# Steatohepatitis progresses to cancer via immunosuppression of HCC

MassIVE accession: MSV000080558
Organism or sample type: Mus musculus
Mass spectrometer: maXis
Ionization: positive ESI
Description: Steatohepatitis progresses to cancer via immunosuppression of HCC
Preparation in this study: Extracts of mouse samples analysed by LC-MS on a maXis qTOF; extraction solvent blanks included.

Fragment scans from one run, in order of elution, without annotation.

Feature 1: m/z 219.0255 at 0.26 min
- 90.9785 | 50;
- 104.1081 | 100;
- 128.9991 | 29;
- 131.0037 | 27;
- 131.0808 | 28;
- 146.9859 | 26;
- 147.0112 | 44;
- 149.9928 | 80;
- 151.9984 | 43;
- 152.0237 | 39;
- 177.0191 | 29;
- 177.0590 | 38;
- 202.0666 | 40;
- 202.1075 | 74

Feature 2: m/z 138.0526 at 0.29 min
- 78.0352 | 1;
- 80.0519 | 1;
- 96.0379 | 1;
- 107.0504 | 1;
- 110.0279 | 2;
- 114.0685 | 2;
- 121.0401 | 30;
- 138.0546 | 100

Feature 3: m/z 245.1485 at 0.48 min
- 112.0507 | 6;
- 113.0322 | 5;
- 118.0879 | 8;
- 132.0688 | 8;
- 148.0531 | 6;
- 157.0235 | 4;
- 158.0827 | 5;
- 183.0702 | 4;
- 190.0708 | 6;
- 201.0817 | 5;
- 203.0890 | 5;
- 230.1327 | 6;
- 243.1423 | 4;
- 245.1476 | 100

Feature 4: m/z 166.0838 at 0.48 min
- 84.9615 | 17;
- 111.0711 | 4;
- 120.0801 | 100;
- 121.0878 | 7;
- 123.0412 | 14;
- 124.0440 | 4;
- 125.9847 | 5;
- 131.0473 | 4;
- 136.9977 | 3;
- 143.9901 | 9;
- 147.0475 | 6;
- 149.0529 | 4;
- 150.0921 | 3;
- 160.0414 | 4

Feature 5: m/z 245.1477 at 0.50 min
- 98.9760 | 8;
- 141.0725 | 4;
- 156.9790 | 4;
- 161.0126 | 10;
- 174.0876 | 4;
- 174.9706 | 8;
- 193.0001 | 7;
- 193.0405 | 5;
- 200.1252 | 6;
- 201.0112 | 5;
- 204.0104 | 4;
- 218.0320 | 5;
- 229.1180 | 4;
- 245.1485 | 100

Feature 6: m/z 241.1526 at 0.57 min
- 85.0327 | 5;
- 120.0827 | 9;
- 127.0411 | 5;
- 129.9506 | 4;
- 147.0408 | 4;
- 180.0707 | 5;
- 189.0837 | 5;
- 196.0914 | 10;
- 222.0775 | 5;
- 227.0272 | 6;
- 230.0086 | 5;
- 235.0129 | 4;
- 235.0770 | 5;
- 241.1526 | 100

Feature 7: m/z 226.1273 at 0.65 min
- 116.9843 | 62;
- 136.0665 | 59;
- 141.9558 | 62;
- 145.0471 | 70;
- 154.0437 | 64;
- 158.0096 | 57;
- 179.0725 | 100;
- 182.0477 | 46;
- 203.9636 | 46;
- 215.0460 | 52;
- 217.0541 | 59;
- 217.1274 | 68;
- 219.0370 | 48;
- 226.1243 | 64

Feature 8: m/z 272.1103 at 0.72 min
- 112.0748 | 6;
- 122.0567 | 9;
- 138.1044 | 7;
- 162.0262 | 9;
- 166.0979 | 14;
- 180.0632 | 7;
- 196.0757 | 7;
- 227.1208 | 12;
- 229.1293 | 10;
- 249.0232 | 7;
- 253.1352 | 14;
- 255.0976 | 7;
- 264.7622 | 7;
- 272.1081 | 100

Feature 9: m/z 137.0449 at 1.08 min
- 136.0594 | 17;
- 136.9462 | 4;
- 137.0455 | 100;
- 137.0701 | 4

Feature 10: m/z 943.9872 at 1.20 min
- 168.0538 | 6;
- 200.1477 | 7;
- 290.0871 | 5;
- 349.9071 | 7;
- 476.5681 | 6;
- 516.8622 | 5;
- 555.9809 | 6;
- 578.2018 | 6;
- 624.0738 | 7;
- 724.4299 | 6;
- 764.6135 | 7;
- 825.4874 | 10;
- 879.1234 | 6;
- 943.9941 | 100

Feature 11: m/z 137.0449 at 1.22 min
- 82.0394 | 2;
- 96.9927 | 4;
- 120.0442 | 3;
- 120.9951 | 4;
- 125.0229 | 5;
- 128.9335 | 3;
- 135.0139 | 4;
- 137.0435 | 100

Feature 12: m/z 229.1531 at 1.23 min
- 107.0440 | 7;
- 114.0665 | 7;
- 134.9967 | 6;
- 162.0022 | 6;
- 168.9277 | 5;
- 169.9895 | 6;
- 175.0824 | 6;
- 191.1012 | 5;
- 199.0658 | 6;
- 200.0323 | 8;
- 208.9751 | 6;
- 210.1156 | 7;
- 220.1312 | 9;
- 229.1537 | 100

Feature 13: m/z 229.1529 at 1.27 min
- 114.0864 | 9;
- 116.0718 | 8;
- 119.0872 | 9;
- 142.0869 | 11;
- 151.0928 | 11;
- 159.9677 | 11;
- 164.0785 | 13;
- 182.0777 | 11;
- 196.1236 | 10;
- 200.0727 | 12;
- 201.0482 | 8;
- 208.9893 | 10;
- 212.0916 | 9;
- 229.1530 | 100

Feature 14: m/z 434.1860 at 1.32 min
- 126.0531 | 13;
- 127.0864 | 17;
- 138.0622 | 14;
- 149.0297 | 14;
- 231.1292 | 38;
- 235.0546 | 19;
- 256.0132 | 11;
- 272.0490 | 11;
- 309.1293 | 13;
- 321.1126 | 13;
- 331.2156 | 12;
- 432.1603 | 16;
- 432.2177 | 14;
- 434.1910 | 100

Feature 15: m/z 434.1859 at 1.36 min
- 86.0614 | 12;
- 125.1153 | 9;
- 148.1082 | 8;
- 166.0906 | 7;
- 173.1005 | 11;
- 175.0944 | 10;
- 201.0914 | 12;
- 215.1036 | 8;
- 231.1306 | 23;
- 289.1611 | 8;
- 323.1566 | 7;
- 392.1736 | 10;
- 432.2159 | 22;
- 434.1853 | 100

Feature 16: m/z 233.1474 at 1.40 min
- 75.0612 | 13;
- 86.0975 | 13;
- 129.0548 | 13;
- 132.0800 | 12;
- 139.9995 | 12;
- 140.0685 | 14;
- 145.0632 | 13;
- 170.9888 | 18;
- 181.0040 | 19;
- 187.0000 | 13;
- 187.1387 | 19;
- 205.0054 | 12;
- 231.0900 | 17;
- 233.1514 | 100

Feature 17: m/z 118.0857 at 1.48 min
- 101.0571 | 10;
- 118.0858 | 100

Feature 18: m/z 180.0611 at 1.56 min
- 84.0830 | 66;
- 86.0969 | 100;
- 116.0162 | 43;
- 116.9627 | 51;
- 131.0440 | 55;
- 132.0299 | 66;
- 133.0368 | 47;
- 134.9974 | 45;
- 136.0909 | 70;
- 137.9419 | 70;
- 158.0734 | 68;
- 159.0448 | 57;
- 175.9850 | 49;
- 177.0186 | 45

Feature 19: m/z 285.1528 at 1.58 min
- 84.0835 | 22;
- 121.1034 | 24;
- 136.0738 | 14;
- 146.0802 | 15;
- 156.0728 | 17;
- 169.0906 | 19;
- 191.1577 | 15;
- 207.0819 | 13;
- 222.0895 | 12;
- 233.0860 | 12;
- 258.1447 | 14;
- 266.1259 | 21;
- 283.1386 | 18;
- 285.1555 | 100

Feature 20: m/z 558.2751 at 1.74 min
- 136.0590 | 4;
- 199.1080 | 6;
- 227.1016 | 13;
- 231.1324 | 29;
- 250.1250 | 6;
- 280.1154 | 4;
- 328.1448 | 9;
- 332.1809 | 6;
- 396.1850 | 10;
- 397.1721 | 5;
- 424.1024 | 4;
- 556.1815 | 5;
- 556.2759 | 4;
- 558.2744 | 100

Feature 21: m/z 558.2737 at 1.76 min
- 127.0434 | 8;
- 128.0766 | 7;
- 136.0637 | 8;
- 199.1029 | 6;
- 231.1311 | 36;
- 232.1335 | 8;
- 250.1258 | 10;
- 313.0863 | 7;
- 328.1433 | 12;
- 396.1880 | 23;
- 555.2404 | 13;
- 556.2087 | 17;
- 556.3229 | 7;
- 558.2756 | 100

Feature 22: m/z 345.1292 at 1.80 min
- 86.0968 | 15;
- 116.0710 | 18;
- 165.0730 | 7;
- 185.1626 | 9;
- 201.1216 | 17;
- 213.1568 | 15;
- 216.1035 | 7;
- 225.0749 | 16;
- 252.1402 | 8;
- 259.1181 | 8;
- 327.1200 | 8;
- 343.1532 | 11;
- 343.1965 | 8;
- 345.1282 | 100

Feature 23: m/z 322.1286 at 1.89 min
- 84.0824 | 49;
- 86.0970 | 31;
- 110.0705 | 58;
- 121.0674 | 21;
- 136.0747 | 39;
- 156.0765 | 100;
- 161.0924 | 24;
- 162.0496 | 21;
- 297.9969 | 25;
- 308.1298 | 95;
- 314.1116 | 33;
- 320.1309 | 22;
- 320.1668 | 25;
- 322.1277 | 22

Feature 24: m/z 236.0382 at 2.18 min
- 106.0665 | 25;
- 117.0539 | 18;
- 135.0428 | 16;
- 135.0623 | 18;
- 152.0527 | 23;
- 162.0530 | 69;
- 163.0562 | 16;
- 191.1246 | 19;
- 213.0588 | 17;
- 220.0314 | 19;
- 220.0950 | 16;
- 221.0188 | 57;
- 226.0139 | 16;
- 236.0378 | 100

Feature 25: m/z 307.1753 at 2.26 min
- 84.0824 | 53;
- 120.0788 | 16;
- 130.0637 | 26;
- 146.0254 | 46;
- 157.0748 | 20;
- 158.0613 | 24;
- 175.0860 | 12;
- 176.0713 | 44;
- 261.0853 | 17;
- 264.1388 | 15;
- 264.1702 | 13;
- 289.1188 | 16;
- 305.1616 | 31;
- 307.1743 | 100

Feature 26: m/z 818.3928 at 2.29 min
- 136.0752 | 13;
- 231.1305 | 12;
- 233.1271 | 8;
- 261.1236 | 6;
- 328.1470 | 7;
- 329.1521 | 5;
- 345.1292 | 4;
- 558.2744 | 18;
- 559.2919 | 8;
- 655.3325 | 9;
- 656.3284 | 8;
- 816.0391 | 4;
- 816.2771 | 5;
- 818.3914 | 100

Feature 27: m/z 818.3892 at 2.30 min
- 136.0728 | 9;
- 187.1073 | 7;
- 231.1350 | 15;
- 233.0648 | 7;
- 233.1289 | 26;
- 261.1145 | 9;
- 328.1537 | 11;
- 332.1829 | 7;
- 558.2706 | 26;
- 559.2650 | 7;
- 588.2674 | 10;
- 655.3384 | 17;
- 816.3553 | 10;
- 818.3985 | 100

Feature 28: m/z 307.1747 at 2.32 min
- 112.0878 | 17;
- 129.1022 | 16;
- 130.0631 | 36;
- 146.0624 | 14;
- 157.0756 | 33;
- 158.0578 | 28;
- 176.0688 | 30;
- 200.1232 | 18;
- 261.0905 | 52;
- 288.1678 | 14;
- 289.0755 | 26;
- 290.1460 | 13;
- 305.1516 | 17;
- 307.1715 | 100

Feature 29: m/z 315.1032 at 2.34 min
- 86.1001 | 9;
- 102.0924 | 32;
- 116.0684 | 18;
- 129.1015 | 13;
- 143.1151 | 10;
- 159.1123 | 17;
- 160.0821 | 10;
- 173.1255 | 22;
- 187.1071 | 17;
- 201.1228 | 17;
- 227.1757 | 9;
- 299.1049 | 15;
- 313.1504 | 15;
- 315.1012 | 100

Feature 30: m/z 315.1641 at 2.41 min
- 86.0977 | 28;
- 102.0901 | 12;
- 114.0657 | 100;
- 138.0581 | 11;
- 146.0608 | 18;
- 155.0687 | 9;
- 167.0697 | 13;
- 209.0953 | 12;
- 210.1082 | 7;
- 227.1364 | 8;
- 236.0915 | 11;
- 250.1012 | 12;
- 297.1470 | 14;
- 313.1560 | 24

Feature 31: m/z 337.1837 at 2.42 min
- 86.0972 | 54;
- 112.0867 | 76;
- 117.9958 | 31;
- 119.0655 | 29;
- 120.0780 | 41;
- 148.9671 | 30;
- 205.0901 | 34;
- 239.1388 | 45;
- 247.1783 | 45;
- 262.1567 | 29;
- 301.1528 | 50;
- 320.1411 | 32;
- 335.1823 | 56;
- 337.1845 | 100

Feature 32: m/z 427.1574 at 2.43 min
- 86.0961 | 14;
- 129.1050 | 10;
- 132.0854 | 19;
- 136.0735 | 18;
- 150.0771 | 100;
- 186.0962 | 11;
- 213.1210 | 20;
- 295.1124 | 100;
- 296.1263 | 11;
- 310.1838 | 10;
- 407.1762 | 17;
- 425.1930 | 35;
- 425.2336 | 31;
- 427.1571 | 30

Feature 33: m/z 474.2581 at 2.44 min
- 114.0667 | 31;
- 156.0763 | 35;
- 157.0993 | 23;
- 167.0703 | 22;
- 193.0585 | 22;
- 202.1195 | 21;
- 222.1079 | 52;
- 341.1944 | 21;
- 342.1008 | 21;
- 358.1665 | 27;
- 472.1685 | 26;
- 472.2125 | 37;
- 472.2491 | 33;
- 474.2607 | 100

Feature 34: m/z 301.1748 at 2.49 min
- 86.0974 | 10;
- 114.0938 | 6;
- 130.0619 | 6;
- 144.0686 | 6;
- 144.0996 | 7;
- 147.1220 | 10;
- 159.0959 | 7;
- 177.0528 | 6;
- 185.1270 | 6;
- 195.0792 | 7;
- 249.1081 | 6;
- 280.1367 | 6;
- 298.1039 | 6;
- 301.1743 | 100

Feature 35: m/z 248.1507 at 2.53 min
- 84.0829 | 4;
- 112.1095 | 6;
- 113.0700 | 5;
- 119.0486 | 8;
- 120.0577 | 6;
- 129.1413 | 5;
- 155.1171 | 28;
- 197.1255 | 5;
- 210.0665 | 6;
- 225.0892 | 84;
- 226.0921 | 16;
- 229.2002 | 27;
- 230.2058 | 6;
- 248.1511 | 100

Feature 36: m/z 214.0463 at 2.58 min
- 124.1138 | 5;
- 125.9845 | 10;
- 126.0676 | 6;
- 128.0516 | 8;
- 130.0485 | 5;
- 149.0216 | 6;
- 150.1007 | 6;
- 156.0762 | 7;
- 167.0735 | 8;
- 170.0793 | 10;
- 170.9597 | 6;
- 190.0963 | 8;
- 196.1044 | 5;
- 214.0457 | 100

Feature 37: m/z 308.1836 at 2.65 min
- 114.1026 | 11;
- 116.0708 | 12;
- 131.1259 | 14;
- 135.0508 | 11;
- 137.0578 | 33;
- 149.0618 | 14;
- 191.0516 | 11;
- 213.0402 | 11;
- 241.0721 | 12;
- 261.1465 | 13;
- 283.0824 | 18;
- 290.1297 | 12;
- 306.1699 | 15;
- 308.1860 | 100

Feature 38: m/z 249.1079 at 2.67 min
- 119.0504 | 5;
- 120.0799 | 2;
- 146.0562 | 6;
- 155.1229 | 3;
- 182.0688 | 2;
- 188.0669 | 2;
- 206.0855 | 2;
- 207.0782 | 2;
- 209.0941 | 2;
- 219.0515 | 2;
- 225.0893 | 13;
- 226.0977 | 2;
- 229.2036 | 5;
- 249.1086 | 100

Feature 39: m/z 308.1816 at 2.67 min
- 86.0972 | 11;
- 114.1025 | 19;
- 131.1305 | 20;
- 137.0583 | 24;
- 163.0740 | 11;
- 167.1032 | 13;
- 177.0554 | 23;
- 188.0488 | 10;
- 219.0792 | 10;
- 223.0645 | 12;
- 253.0907 | 10;
- 272.1664 | 13;
- 288.1292 | 10;
- 308.1812 | 100

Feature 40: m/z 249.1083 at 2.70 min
- 91.0535 | 5;
- 120.0795 | 5;
- 129.1010 | 10;
- 136.0745 | 5;
- 137.0552 | 6;
- 155.1243 | 6;
- 186.1189 | 4;
- 198.1287 | 5;
- 201.0766 | 5;
- 224.1310 | 4;
- 232.8130 | 4;
- 240.1467 | 5;
- 247.1553 | 5;
- 249.1093 | 100

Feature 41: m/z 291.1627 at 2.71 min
- 98.0591 | 3;
- 102.0914 | 4;
- 116.1082 | 4;
- 118.0875 | 4;
- 130.0898 | 4;
- 131.1284 | 5;
- 157.1059 | 4;
- 215.1106 | 4;
- 243.1459 | 5;
- 244.0883 | 6;
- 262.1344 | 5;
- 268.0530 | 3;
- 278.0588 | 7;
- 291.1617 | 100

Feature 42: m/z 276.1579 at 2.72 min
- 114.1076 | 8;
- 131.1291 | 10;
- 143.0477 | 5;
- 178.0806 | 6;
- 193.0452 | 4;
- 207.0785 | 5;
- 209.0957 | 5;
- 219.0724 | 4;
- 247.0720 | 7;
- 263.0736 | 9;
- 264.0721 | 5;
- 265.0876 | 6;
- 266.0906 | 5;
- 276.1594 | 100

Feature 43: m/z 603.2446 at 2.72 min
- 180.0985 | 9;
- 206.1151 | 25;
- 216.1224 | 8;
- 269.1257 | 13;
- 275.1764 | 9;
- 315.1317 | 16;
- 412.1843 | 13;
- 440.1815 | 11;
- 461.1722 | 9;
- 462.1775 | 9;
- 534.1920 | 9;
- 550.2914 | 11;
- 601.2988 | 11;
- 603.2440 | 100

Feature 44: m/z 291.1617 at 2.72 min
- 86.0972 | 11;
- 107.0462 | 7;
- 131.1317 | 21;
- 157.1074 | 9;
- 181.0650 | 7;
- 193.1381 | 8;
- 205.0631 | 10;
- 206.0677 | 6;
- 211.1467 | 6;
- 235.0704 | 10;
- 241.0351 | 14;
- 247.0795 | 7;
- 278.0550 | 19;
- 291.1598 | 100

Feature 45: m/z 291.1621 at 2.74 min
- 86.0981 | 24;
- 107.0514 | 23;
- 130.0666 | 19;
- 169.1270 | 19;
- 189.0663 | 17;
- 206.0754 | 15;
- 213.1226 | 20;
- 217.0501 | 15;
- 217.0732 | 17;
- 241.0378 | 31;
- 260.1006 | 15;
- 278.0567 | 25;
- 284.0999 | 17;
- 291.1603 | 100

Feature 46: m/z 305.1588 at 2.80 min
- 86.0528 | 21;
- 110.0685 | 23;
- 112.0866 | 63;
- 160.0866 | 31;
- 239.0020 | 25;
- 246.1104 | 26;
- 246.7583 | 21;
- 268.1046 | 26;
- 280.0219 | 24;
- 285.1644 | 21;
- 303.1337 | 25;
- 303.1989 | 49;
- 303.2256 | 21;
- 305.1592 | 100

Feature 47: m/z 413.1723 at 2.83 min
- 86.0969 | 6;
- 87.0992 | 4;
- 134.0609 | 6;
- 162.0898 | 6;
- 166.0871 | 5;
- 174.0907 | 8;
- 188.1083 | 4;
- 190.1219 | 6;
- 202.1185 | 7;
- 204.1394 | 10;
- 232.1329 | 15;
- 250.1420 | 100;
- 251.1450 | 8;
- 411.2806 | 7

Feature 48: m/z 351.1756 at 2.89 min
- 143.0939 | 24;
- 159.1008 | 14;
- 202.1040 | 26;
- 206.0879 | 14;
- 216.1228 | 16;
- 236.0898 | 18;
- 243.1466 | 15;
- 248.1403 | 100;
- 249.1462 | 17;
- 266.1486 | 15;
- 324.1899 | 15;
- 349.1282 | 17;
- 349.1826 | 26;
- 349.2145 | 28

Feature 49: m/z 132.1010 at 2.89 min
- 86.0961 | 84;
- 87.1037 | 9;
- 113.9615 | 6;
- 130.0610 | 5;
- 132.0984 | 100

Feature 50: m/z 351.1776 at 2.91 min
- 86.0965 | 31;
- 123.1177 | 21;
- 143.0932 | 17;
- 145.0485 | 33;
- 159.0649 | 20;
- 165.0714 | 16;
- 202.1053 | 31;
- 229.1121 | 16;
- 248.1369 | 100;
- 250.1541 | 31;
- 253.1281 | 25;
- 333.2033 | 17;
- 349.2041 | 33;
- 351.1761 | 44

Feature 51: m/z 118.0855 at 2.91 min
- 83.0509 | 5;
- 92.0231 | 9;
- 118.0839 | 100

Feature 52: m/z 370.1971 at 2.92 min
- 116.0702 | 15;
- 120.0818 | 12;
- 171.8475 | 12;
- 181.0890 | 11;
- 209.0811 | 11;
- 263.1026 | 12;
- 279.0837 | 12;
- 308.1450 | 15;
- 325.1545 | 12;
- 350.1517 | 13;
- 353.1047 | 11;
- 359.1719 | 14;
- 368.1638 | 24;
- 370.2003 | 100

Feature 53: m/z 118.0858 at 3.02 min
- 117.9573 | 9;
- 118.0854 | 100

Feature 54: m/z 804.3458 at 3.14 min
- 222.1849 | 15;
- 240.1924 | 10;
- 337.0657 | 11;
- 349.0713 | 10;
- 678.2939 | 7;
- 684.3013 | 11;
- 714.3178 | 8;
- 738.3094 | 6;
- 750.3166 | 6;
- 768.3310 | 9;
- 786.3184 | 16;
- 787.3393 | 6;
- 802.4011 | 10;
- 804.3430 | 100

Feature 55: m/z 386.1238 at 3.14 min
- 83.0481 | 9;
- 86.0980 | 10;
- 107.0491 | 11;
- 128.0699 | 11;
- 207.0304 | 9;
- 265.0821 | 14;
- 297.1111 | 10;
- 300.0910 | 11;
- 313.1001 | 13;
- 323.0901 | 9;
- 325.1061 | 11;
- 366.2000 | 11;
- 384.2124 | 18;
- 386.1207 | 100

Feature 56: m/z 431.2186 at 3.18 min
- 123.0409 | 26;
- 127.0367 | 23;
- 137.0598 | 32;
- 159.0657 | 30;
- 159.0917 | 26;
- 216.1207 | 50;
- 236.1301 | 32;
- 250.1448 | 24;
- 253.1621 | 28;
- 283.0533 | 23;
- 337.1755 | 23;
- 428.6833 | 24;
- 429.2076 | 39;
- 431.2196 | 100

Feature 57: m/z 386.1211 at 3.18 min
- 86.0964 | 18;
- 195.1507 | 19;
- 199.9109 | 18;
- 221.1068 | 19;
- 269.1822 | 18;
- 276.1362 | 20;
- 293.1844 | 19;
- 296.1073 | 18;
- 297.1093 | 28;
- 306.1784 | 17;
- 325.0987 | 24;
- 369.2267 | 18;
- 384.1944 | 27;
- 386.1181 | 100

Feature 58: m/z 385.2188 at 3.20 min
- 86.0949 | 49;
- 120.0651 | 40;
- 156.0786 | 23;
- 180.0985 | 27;
- 257.1467 | 22;
- 301.1546 | 27;
- 309.0654 | 31;
- 323.0873 | 22;
- 329.1471 | 21;
- 369.0970 | 31;
- 380.1003 | 28;
- 383.1076 | 44;
- 383.2009 | 49;
- 385.2172 | 100

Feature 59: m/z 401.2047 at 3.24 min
- 137.0611 | 23;
- 161.0599 | 28;
- 165.0529 | 38;
- 189.0519 | 37;
- 207.1120 | 39;
- 237.1559 | 30;
- 283.0621 | 31;
- 285.1081 | 32;
- 341.1634 | 22;
- 399.1559 | 25;
- 399.1950 | 33;
- 399.2443 | 34;
- 399.3181 | 31;
- 401.2089 | 100

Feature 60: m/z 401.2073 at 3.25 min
- 130.0630 | 33;
- 132.0788 | 18;
- 149.0564 | 26;
- 166.0377 | 18;
- 207.1118 | 21;
- 236.1237 | 21;
- 237.1543 | 60;
- 253.1515 | 21;
- 285.1040 | 18;
- 379.0717 | 19;
- 399.1672 | 26;
- 399.1900 | 23;
- 399.3288 | 31;
- 401.2025 | 100
